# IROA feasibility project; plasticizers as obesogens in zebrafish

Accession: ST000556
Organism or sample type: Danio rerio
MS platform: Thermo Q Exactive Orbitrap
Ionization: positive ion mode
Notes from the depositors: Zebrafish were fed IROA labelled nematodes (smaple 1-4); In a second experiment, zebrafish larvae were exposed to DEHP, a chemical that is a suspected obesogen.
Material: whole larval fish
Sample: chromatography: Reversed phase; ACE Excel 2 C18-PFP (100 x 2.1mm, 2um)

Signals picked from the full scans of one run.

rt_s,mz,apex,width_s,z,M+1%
3,140.057,3.6e5,1,-,-
3,151.072,1.7e5,1,-,-
4,155.974,2.6e5,1,-,-
4,121.966,2.0e5,1,-,-
4,125.082,1.8e5,1,-,-
4,85.051,9.6e4,1,-,-
4,84.056,8.2e4,1,-,-
4,121.051,4.7e4,1,-,-
4,122.964,3.3e5,1,-,-
4,338.341,2.8e5,1,-,-
4,88.051,2.0e5,1,-,-
4,119.517,1.5e5,1,-,-
4,104.512,1.5e5,1,-,-
4,478.329,1.4e5,1,-,-
4,318.885,1.2e5,1,-,-
4,335.165,1.2e5,1,-,-
4,165.113,1.1e5,1,-,-
4,120.513,9.9e4,1,-,-
4,143.081,2.4e5,1,-,-
4,125.071,1.7e5,1,-,-
4,86.006,1.1e5,1,-,-
4,130.533,8.7e4,1,-,-
4,91.005,2.9e5,1,-,-
4,185.982,2.9e5,1,-,-
4,131.929,2.6e5,1,-,-
4,92.503,2.5e5,1,-,-
4,91.009,2.5e5,1,-,-
4,132.531,2.0e5,1,-,-
4,113.518,1.8e5,1,-,-
4,116.107,1.8e5,1,-,-
4,70.991,1.3e5,1,-,-
4,119.523,1.2e5,1,-,-
4,213.983,1.2e5,1,-,-
4,160.964,1.2e5,2,-,-
4,96.515,1.1e5,1,-,-
4,127.463,1.1e5,1,-,-
4,92.006,4.7e4,1,-,-
4,174.953,3.8e5,1,-,-
4,305.898,3.8e5,1,-,-
4,102.509,3.5e5,1,-,-
4,152.995,3.5e5,1,-,-
4,107.517,3.4e5,1,-,-
4,127.961,3.4e5,1,-,-
4,157.973,3.1e5,1,-,-
4,136.467,2.9e5,1,-,-
4,163.491,2.8e5,1,-,-
4,147.976,2.7e5,1,-,-
4,193.929,2.6e5,1,-,-
4,300.920,2.6e5,1,-,-
4,119.025,2.5e5,1,-,-
4,188.978,2.5e5,1,1,11
4,259.893,2.5e5,1,-,-
4,96.961,2.4e5,1,-,-
4,138.980,2.3e5,1,-,-
4,88.004,2.3e5,1,-,-
4,168.988,2.2e5,1,-,-
4,108.015,2.1e5,1,-,-
4,234.956,2.1e5,1,-,-
4,129.979,2.0e5,1,-,-
4,145.972,1.9e5,1,-,-
4,226.012,1.9e5,1,-,-
4,142.991,1.8e5,1,-,-
4,91.025,1.8e5,1,-,-
4,302.917,1.5e5,1,-,-
4,215.070,8.4e4,1,-,-
4,105.021,8.4e4,1,-,-
4,196.017,8.0e4,1,-,-
4,96.972,7.8e4,1,-,-
4,97.076,6.9e4,1,-,-
4,87.506,6.4e4,1,-,-
4,230.889,6.3e4,1,-,-
4,312.943,5.9e4,1,-,-
4,194.117,5.4e4,1,-,-
4,116.530,5.4e4,1,-,-
4,83.037,5.3e4,10,-,-
4,155.985,4.9e4,2,-,-
4,130.522,2.6e5,1,-,-
4,147.970,2.4e5,1,-,-
4,143.040,1.8e5,8,-,-
4,138.495,1.5e5,1,-,-
4,132.475,1.2e5,1,-,-
4,117.959,9.5e4,2,-,-
4,123.044,5.5e4,1,-,-
4,94.521,5.5e4,1,-,-
5,119.013,3.5e5,2,-,-
5,131.081,2.5e5,1,-,-
5,195.993,2.0e5,3,-,-
5,156.966,1.7e5,8,-,-
5,169.998,1.4e5,3,-,-
5,149.988,1.3e5,1,-,-
5,128.971,1.0e5,4,-,-
5,116.071,9.2e4,22,-,-
5,85.076,8.2e4,1,-,-
5,116.524,7.3e4,2,-,-
5,119.089,6.0e4,31,-,-
5,223.987,1.4e5,4,-,-
5,126.972,1.4e5,3,-,-
5,167.998,1.3e5,2,-,-
5,134.045,1.2e5,33,-,-
5,226.974,9.8e4,2,-,-
